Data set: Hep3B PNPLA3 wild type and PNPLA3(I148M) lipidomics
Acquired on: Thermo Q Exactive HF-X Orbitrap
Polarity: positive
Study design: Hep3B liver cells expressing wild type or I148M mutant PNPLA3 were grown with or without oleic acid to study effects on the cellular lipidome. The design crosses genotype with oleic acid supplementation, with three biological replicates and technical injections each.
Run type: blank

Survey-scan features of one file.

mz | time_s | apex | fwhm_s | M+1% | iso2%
864.7996 | 1259 | 2.1e5 | 7 | 85 | -
244.1907 | 1261 | 2.9e5 | 206 | - | -
838.7853 | 1262 | 7.5e5 | 5 | 67 | -
968.7696 | 1262 | 2.2e5 | 27 | 84 | -
371.1012 | 1267 | 2.6e5 | 279 | - | -
930.8486 | 1269 | 3.0e5 | 5 | 71 | -
701.5472 | 1269 | 2.4e5 | 104 | - | -
760.6725 | 1271 | 4.1e5 | 13 | - | -
904.8327 | 1272 | 2.5e6 | 5 | 61 | 22
909.7873 | 1272 | 2.7e5 | 5 | - | -
403.2326 | 1273 | 4.6e5 | 371 | - | -
1251.1651 | 1273 | 2.1e5 | 7 | - | -
878.8167 | 1274 | 1.6e6 | 6 | - | -
674.6192 | 1274 | 4.1e5 | 321 | - | -
1549.4187 | 1274 | 3.4e5 | 4 | 118 | 59
273.1672 | 1274 | 3.0e5 | 317 | - | -
563.5341 | 1274 | 2.3e5 | 11 | - | -
214.4908 | 1275 | 4.0e5 | 6 | - | -
969.8856 | 1275 | 3.4e5 | 324 | - | -
740.7047 | 1275 | 2.0e5 | 108 | - | -
852.8012 | 1275 | 7.2e7 | 4 | 58 | 17
857.7564 | 1275 | 7.6e6 | 4 | 55 | 19
879.8137 | 1275 | 4.0e6 | 5 | 66 | 20
579.5346 | 1275 | 3.4e6 | 4 | 44 | 10
873.7303 | 1275 | 2.2e6 | 4 | 60 | 26
894.8480 | 1275 | 6.4e5 | 5 | 71 | -
313.2736 | 1275 | 2.5e5 | 129 | - | -
303.1801 | 1275 | 2.2e5 | 79 | - | -
908.8267 | 1276 | 2.7e6 | 4 | 63 | 19
551.5031 | 1276 | 1.3e6 | 5 | 41 | -
212.1492 | 1276 | 2.7e5 | 174 | - | -
279.2318 | 1276 | 2.4e5 | 44 | - | -
311.2575 | 1276 | 2.3e5 | 153 | - | -
420.3324 | 1277 | 3.4e5 | 313 | - | -
318.3002 | 1278 | 2.6e5 | 226 | - | -
701.5472 | 1279 | 2.3e5 | 21 | - | -
295.2266 | 1279 | 2.1e5 | 21 | - | -
352.2456 | 1280 | 6.6e5 | 427 | - | -
214.4894 | 1285 | 2.4e5 | 6 | - | -
201.1098 | 1287 | 2.1e5 | 15 | - | -
866.8166 | 1289 | 5.5e5 | 6 | 77 | -
760.6905 | 1298 | 6.8e5 | 389 | - | -
932.8625 | 1298 | 2.7e5 | 6 | - | -
906.8479 | 1299 | 3.8e6 | 4 | 80 | 44
911.8033 | 1299 | 4.4e5 | 4 | 57 | -
933.8619 | 1299 | 3.4e5 | 5 | 47 | -
731.6855 | 1300 | 2.1e5 | 9 | - | -
985.8798 | 1301 | 2.1e6 | 450 | 26 | -
681.5944 | 1301 | 5.5e5 | 361 | - | -
922.8778 | 1301 | 4.4e5 | 4 | 67 | -
707.0814 | 1301 | 2.0e5 | 106 | - | -
880.8327 | 1302 | 3.9e7 | 5 | 62 | 20
885.7879 | 1302 | 4.1e6 | 4 | 62 | 21
579.5348 | 1302 | 1.5e6 | 4 | 41 | -
936.8581 | 1302 | 1.5e6 | 5 | 67 | 16
901.7620 | 1302 | 1.1e6 | 4 | 47 | 22
607.5664 | 1302 | 9.2e5 | 4 | 44 | -
214.4929 | 1302 | 3.4e5 | 40 | - | -
518.3692 | 1303 | 2.0e5 | 28 | - | -
682.5975 | 1304 | 2.9e5 | 174 | - | -
247.0926 | 1304 | 2.1e5 | 22 | - | -
214.4901 | 1304 | 3.2e5 | 11 | - | -
968.8821 | 1306 | 1.0e6 | 325 | - | -
581.5321 | 1306 | 2.0e5 | 77 | - | -
681.6504 | 1307 | 1.1e7 | 528 | - | -
665.5982 | 1307 | 3.3e6 | 438 | - | -
338.3415 | 1307 | 1.1e6 | 330 | - | -
330.2637 | 1307 | 3.2e5 | 516 | - | -
982.8617 | 1307 | 2.0e5 | 174 | - | -
510.4777 | 1308 | 2.4e5 | 41 | - | -
719.6492 | 1309 | 1.0e6 | 449 | - | -
657.5927 | 1310 | 2.4e6 | 461 | - | -
703.6543 | 1310 | 7.5e5 | 389 | - | -
512.3008 | 1314 | 7.0e5 | 313 | - | -
639.5822 | 1314 | 6.6e5 | 363 | - | -
714.6579 | 1314 | 3.7e5 | 331 | - | -
894.8477 | 1314 | 2.3e5 | 9 | 74 | -
214.4890 | 1316 | 2.4e5 | 9 | - | -
716.6302 | 1317 | 3.7e5 | 307 | - | -
385.3294 | 1318 | 3.7e5 | 74 | - | -
251.1492 | 1319 | 2.1e5 | 93 | - | -
350.3263 | 1322 | 3.8e5 | 470 | - | -
339.3451 | 1322 | 3.0e5 | 234 | - | -
934.8784 | 1323 | 3.3e5 | 6 | - | -
338.2666 | 1323 | 2.1e5 | 260 | - | -
908.8640 | 1325 | 9.3e6 | 5 | 65 | 20
682.6537 | 1325 | 5.3e6 | 539 | - | -
384.3258 | 1325 | 9.0e5 | 448 | - | -
913.8196 | 1325 | 6.7e5 | 5 | 66 | -
935.8768 | 1325 | 5.2e5 | 6 | 59 | -
607.5667 | 1325 | 4.3e5 | 4 | - | -
701.6190 | 1326 | 3.5e7 | 489 | 48 | -
984.8771 | 1326 | 5.2e6 | 456 | - | -
638.6273 | 1326 | 2.9e5 | 255 | - | -
482.4465 | 1326 | 2.2e5 | 50 | - | -
929.7939 | 1326 | 2.0e5 | 6 | - | -
623.5407 | 1327 | 3.1e5 | 48 | - | -
513.3042 | 1327 | 2.9e5 | 94 | - | -
420.3471 | 1327 | 2.7e5 | 40 | - | -
451.4510 | 1327 | 2.1e5 | 188 | - | -
